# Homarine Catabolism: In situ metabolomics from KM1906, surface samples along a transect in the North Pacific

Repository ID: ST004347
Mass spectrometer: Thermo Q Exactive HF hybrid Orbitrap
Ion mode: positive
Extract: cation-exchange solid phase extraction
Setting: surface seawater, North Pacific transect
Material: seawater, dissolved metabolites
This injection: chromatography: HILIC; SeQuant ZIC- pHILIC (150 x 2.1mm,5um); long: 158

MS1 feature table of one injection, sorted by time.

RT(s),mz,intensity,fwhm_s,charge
103,187.097,2.7e4,8,-
103,189.149,2.6e4,15,-
103,363.175,2.5e4,6,-
103,204.139,2.4e4,7,-
104,97.065,8.7e4,14,-
104,186.113,6.5e4,7,-
104,296.243,4.7e4,5,-
104,82.053,4.1e4,10,-
104,113.060,3.9e4,17,-
104,227.164,3.8e4,25,-
104,127.112,3.6e4,28,-
104,123.044,3.5e4,5,-
104,268.212,3.5e4,7,-
104,150.128,3.2e4,33,-
104,202.180,3.2e4,22,-
104,99.045,3.0e4,16,-
104,193.134,3.0e4,14,-
104,222.149,2.9e4,12,-
104,177.091,2.8e4,8,-
105,136.112,9.0e4,8,-
105,252.067,8.3e4,7,-
105,243.243,5.0e4,9,-
105,236.186,4.3e4,10,-
105,197.117,3.9e4,20,-
105,120.081,3.1e4,15,-
105,178.086,3.0e4,8,-
105,268.155,3.0e4,5,-
105,129.091,2.9e4,8,-
105,246.243,2.9e4,10,-
105,304.212,2.6e4,14,-
105,243.160,2.2e4,7,-
105,276.217,1.8e4,6,-
106,218.139,7.1e4,10,-
106,172.146,6.8e4,7,-
106,182.081,5.9e4,8,-
106,213.113,3.7e4,14,-
106,304.248,3.1e4,11,-
106,188.107,2.9e4,8,-
106,304.176,2.6e4,28,-
106,116.053,2.0e4,5,-
107,150.092,8.6e4,15,-
107,123.117,7.6e4,31,-
107,131.107,7.4e4,9,-
107,145.134,7.0e4,6,-
107,130.123,6.3e4,10,-
107,237.170,5.2e4,11,-
107,72.045,3.9e4,15,-
107,93.045,3.3e4,35,-
107,229.203,2.7e4,4,-
107,152.071,2.6e4,4,-
108,164.107,7.8e4,12,-
108,237.196,7.5e4,12,-
108,149.096,6.0e4,21,-
108,381.348,5.1e4,6,-
108,86.097,5.0e4,11,-
108,273.254,2.7e4,23,-
108,91.051,2.6e4,21,-
108,131.163,2.6e4,14,-
108,127.087,2.4e4,5,-
109,154.123,8.4e4,19,-
109,166.123,6.3e4,23,-
109,274.201,5.6e4,19,-
109,221.074,4.5e4,5,-
109,242.223,3.8e4,13,-
109,286.053,3.5e4,7,-
109,133.101,3.5e4,22,-
109,276.182,2.9e4,25,-
109,224.149,2.8e4,12,-
110,122.097,8.3e4,11,-
110,141.114,7.7e4,48,-
110,432.281,7.6e4,11,-
110,179.092,5.8e4,5,-
110,135.096,5.8e4,5,-
110,210.149,4.4e4,17,-
110,254.223,4.0e4,8,-
110,99.081,3.6e4,17,-
110,331.215,3.6e4,10,-
110,204.123,3.3e4,17,-
110,177.128,2.6e4,22,-
110,144.928,2.4e4,15,-
110,124.112,2.1e4,8,-
110,62.983,7.2e4,22,-
110,186.149,7.1e4,21,-
110,176.107,6.7e4,10,-
110,183.523,5.9e4,9,-
110,184.820,5.5e4,7,-
110,173.117,2.5e4,6,-
111,139.075,8.7e4,10,-
111,139.112,7.8e4,18,-
111,229.191,6.7e4,8,-
111,287.162,4.8e4,7,-
111,84.058,4.4e4,37,-
111,147.081,3.6e4,42,-
111,227.128,3.6e4,19,-
111,290.196,2.5e4,10,-
111,262.144,2.3e4,5,-
111,124.033,2.0e4,12,-
112,158.097,7.0e4,12,-
112,165.102,4.8e4,8,-
112,105.045,4.3e4,106,-
112,187.133,2.1e4,5,-
112,101.108,2.1e4,5,-
112,68.050,2.0e4,15,-
113,159.113,7.4e4,5,-
113,121.101,6.6e4,30,-
113,346.175,6.1e4,9,-
113,324.167,5.2e4,7,-
113,300.170,3.4e4,14,-
113,151.097,3.1e4,8,-
113,335.979,2.8e4,19,-
113,305.174,2.4e4,5,-
113,199.054,2.2e4,11,-
114,240.066,6.8e4,13,-
114,171.138,4.6e4,17,-
114,170.154,3.8e4,28,-
114,284.175,3.6e4,8,-
114,301.179,3.5e4,6,-
114,314.181,3.4e4,6,-
115,158.060,7.2e4,7,-
115,348.249,6.3e4,11,-
115,302.185,5.9e4,9,-
115,226.144,5.6e4,25,-
115,127.076,4.3e4,18,-
115,133.085,3.8e4,9,-
115,343.215,2.9e4,7,-
115,66.035,2.7e4,18,-
115,313.176,2.5e4,19,-
115,151.075,2.3e4,9,-
115,88.022,1.9e4,6,-
116,182.060,8.3e4,10,-
116,298.157,6.2e4,14,-
116,278.081,4.1e4,14,-
116,160.133,3.8e4,22,-
116,206.140,3.1e4,12,-
116,303.190,2.4e4,8,-
116,400.110,2.1e4,4,-
117,222.092,8.4e4,17,-
117,220.097,7.9e4,8,-
117,125.060,7.4e4,6,-
117,121.029,7.2e4,7,-
117,270.155,2.8e4,4,-
117,71.050,2.5e4,16,-
117,111.117,1.8e4,6,-
118,283.175,8.1e4,7,-
118,196.155,6.2e4,5,-
118,229.155,5.4e4,12,-
118,168.066,3.0e4,8,-
118,192.066,3.0e4,6,-
118,315.149,2.4e4,5,-
118,264.102,1.7e4,6,-
119,154.086,8.3e4,10,-
119,120.081,3.5e4,18,-
119,284.140,3.2e4,10,-
119,209.139,3.0e4,4,-
119,229.073,2.9e4,16,-
119,318.028,2.5e4,12,-
119,339.088,2.4e4,5,-
120,120.056,6.5e4,4,-
120,96.056,6.4e4,8,-
120,85.052,5.6e4,6,-
120,107.061,4.9e4,8,-
120,121.086,4.6e4,7,-
120,69.045,4.6e4,33,-
120,106.066,4.1e4,15,-
120,113.046,3.8e4,5,-
120,84.081,3.5e4,16,-
120,199.144,3.2e4,22,-
120,105.045,3.0e4,4,-
120,180.175,3.0e4,5,-
120,157.170,2.9e4,16,-
120,279.134,2.6e4,6,-
120,396.917,2.6e4,8,-
120,192.160,2.6e4,6,-
120,85.065,4.2e4,11,-
120,220.155,4.1e4,8,-
120,148.039,3.1e4,7,-
120,225.110,3.1e4,8,-
120,186.197,2.9e4,25,-
120,137.057,2.9e4,8,-
120,107.967,2.6e4,19,-
120,88.051,2.2e4,10,-
120,208.170,2.2e4,12,-
120,228.160,2.2e4,8,-
120,101.108,2.1e4,5,-
120,168.946,1.8e4,8,-
121,141.113,7.1e4,12,-
121,124.112,3.5e4,9,-
121,112.051,3.0e4,20,-
121,150.085,2.9e4,7,-
122,354.099,2.9e4,16,-
122,84.058,2.4e4,12,-
122,234.170,2.3e4,9,-
122,304.249,2.2e4,5,-
122,355.368,2.2e4,6,-
123,183.056,6.2e4,13,-
123,111.045,3.9e4,11,-
123,101.071,3.4e4,23,-
123,173.129,2.0e4,7,-
124,344.207,2.4e4,8,-
124,134.097,2.3e4,16,-
